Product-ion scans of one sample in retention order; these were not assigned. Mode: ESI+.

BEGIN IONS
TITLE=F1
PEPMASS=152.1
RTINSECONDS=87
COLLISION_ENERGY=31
89.2 2
93.2 3
95.1 2
105.2 2
107.1 39
108.1 5
109.1 17
110.2 4
123.1 31
124.1 8
125.1 3
133.1 13
135.0 100
136.0 4
END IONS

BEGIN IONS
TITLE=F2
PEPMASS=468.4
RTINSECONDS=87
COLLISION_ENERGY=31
317.9 27
364.6 9
373.3 69
382.4 64
394.4 8
408.2 10
416.9 51
421.7 8
422.4 10
428.9 12
430.9 100
439.3 11
459.5 60
460.4 8
END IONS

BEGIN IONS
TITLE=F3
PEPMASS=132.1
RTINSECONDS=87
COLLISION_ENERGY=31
86.1 100
END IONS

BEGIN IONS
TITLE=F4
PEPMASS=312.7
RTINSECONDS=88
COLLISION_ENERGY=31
127.1 77
132.2 21
145.1 33
173.1 95
279.2 13
285.3 9
287.6 27
288.2 12
291.4 23
293.7 42
294.9 43
296.9 13
300.8 100
306.5 11
END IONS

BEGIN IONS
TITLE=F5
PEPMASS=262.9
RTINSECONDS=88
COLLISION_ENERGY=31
86.1 4
131.2 9
132.1 100
173.0 13
187.0 15
203.2 24
205.3 4
216.3 4
217.2 7
230.9 36
235.1 4
244.2 8
245.2 17
246.1 3
END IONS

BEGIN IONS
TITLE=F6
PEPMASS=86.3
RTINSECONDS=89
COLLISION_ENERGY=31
69.2 100
END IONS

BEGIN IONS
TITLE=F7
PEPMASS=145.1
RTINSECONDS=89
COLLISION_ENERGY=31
85.2 100
86.2 7
99.1 4
103.1 5
127.1 45
END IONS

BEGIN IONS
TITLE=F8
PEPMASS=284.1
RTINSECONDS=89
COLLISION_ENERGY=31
152.2 100
END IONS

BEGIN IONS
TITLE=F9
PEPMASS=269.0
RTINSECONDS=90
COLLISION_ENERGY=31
137.2 100
END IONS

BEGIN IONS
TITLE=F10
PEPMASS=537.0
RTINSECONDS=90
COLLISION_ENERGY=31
268.9 100
400.9 3
404.7 3
END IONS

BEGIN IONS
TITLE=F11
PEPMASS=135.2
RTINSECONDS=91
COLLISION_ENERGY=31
89.1 100
END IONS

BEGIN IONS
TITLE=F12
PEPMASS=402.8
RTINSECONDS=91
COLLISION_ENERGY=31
137.1 19
138.1 12
269.0 15
269.9 16
315.1 19
316.1 100
328.6 11
340.5 12
343.1 14
359.3 13
360.2 14
385.2 31
386.1 18
396.4 13
END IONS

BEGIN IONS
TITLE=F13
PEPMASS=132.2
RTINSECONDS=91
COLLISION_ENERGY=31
86.2 100
END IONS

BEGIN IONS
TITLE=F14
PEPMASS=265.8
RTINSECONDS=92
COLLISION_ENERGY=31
131.2 13
132.2 7
176.0 10
180.1 18
190.1 14
191.1 100
192.0 14
219.1 12
220.0 9
233.5 6
234.1 15
247.1 23
248.1 12
251.1 15
END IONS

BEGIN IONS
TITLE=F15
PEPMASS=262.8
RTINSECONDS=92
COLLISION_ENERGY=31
120.1 15
132.1 32
148.2 14
152.1 23
173.0 26
204.1 100
205.3 30
216.1 26
217.2 16
219.1 17
230.9 46
234.0 16
235.3 19
245.2 32
END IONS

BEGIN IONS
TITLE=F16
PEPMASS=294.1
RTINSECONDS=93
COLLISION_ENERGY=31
276.2 100
END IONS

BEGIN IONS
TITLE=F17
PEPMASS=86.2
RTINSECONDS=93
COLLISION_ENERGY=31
58.1 77
69.1 100
END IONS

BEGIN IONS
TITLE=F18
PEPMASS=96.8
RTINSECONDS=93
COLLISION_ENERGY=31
55.2 19
66.9 16
68.2 4
69.2 100
79.0 44
96.8 15
END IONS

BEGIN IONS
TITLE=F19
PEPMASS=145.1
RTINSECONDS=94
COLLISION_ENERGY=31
85.1 100
86.1 6
99.1 3
103.1 5
127.1 48
END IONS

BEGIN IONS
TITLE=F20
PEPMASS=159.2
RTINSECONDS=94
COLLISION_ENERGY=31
99.2 100
100.1 66
117.2 11
140.5 3
141.2 18
END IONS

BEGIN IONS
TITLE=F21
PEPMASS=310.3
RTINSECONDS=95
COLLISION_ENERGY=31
98.2 4
116.1 9
126.1 18
167.1 3
194.2 5
195.1 29
213.1 100
214.2 8
END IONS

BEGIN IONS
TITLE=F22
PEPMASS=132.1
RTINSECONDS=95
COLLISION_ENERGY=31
86.2 100
END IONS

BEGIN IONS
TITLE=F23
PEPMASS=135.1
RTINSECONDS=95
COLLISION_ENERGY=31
89.3 100
END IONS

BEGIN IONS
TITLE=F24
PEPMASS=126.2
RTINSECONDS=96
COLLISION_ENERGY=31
109.1 100
END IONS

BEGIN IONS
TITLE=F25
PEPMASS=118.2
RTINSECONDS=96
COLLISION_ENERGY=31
72.1 100
END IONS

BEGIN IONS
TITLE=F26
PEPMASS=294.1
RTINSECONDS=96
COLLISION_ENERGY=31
276.1 100
END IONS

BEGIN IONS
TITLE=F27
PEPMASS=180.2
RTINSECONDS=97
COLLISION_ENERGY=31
110.1 26
132.3 5
133.1 34
134.2 47
135.1 28
137.1 100
138.2 28
151.1 6
152.2 15
161.2 7
162.2 45
163.2 63
165.1 6
180.1 63
END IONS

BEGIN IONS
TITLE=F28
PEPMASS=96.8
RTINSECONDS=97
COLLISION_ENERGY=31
55.2 16
57.3 5
68.2 22
69.0 100
79.1 25
82.1 3
97.2 2
END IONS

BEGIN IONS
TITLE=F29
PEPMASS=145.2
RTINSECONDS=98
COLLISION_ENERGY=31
85.1 100
86.2 7
99.1 3
103.0 5
127.1 48
END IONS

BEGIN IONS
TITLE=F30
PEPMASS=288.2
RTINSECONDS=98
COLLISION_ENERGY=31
270.1 100
END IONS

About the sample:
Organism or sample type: Rattus norvegicus
Instrument: Thermo Q Exactive Orbitrap
Method: positive mode, reversed phase C18-PFP
Material: brain tissue
Run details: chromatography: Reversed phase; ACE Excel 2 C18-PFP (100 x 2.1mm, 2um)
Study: Cocaine administration and withdrawal
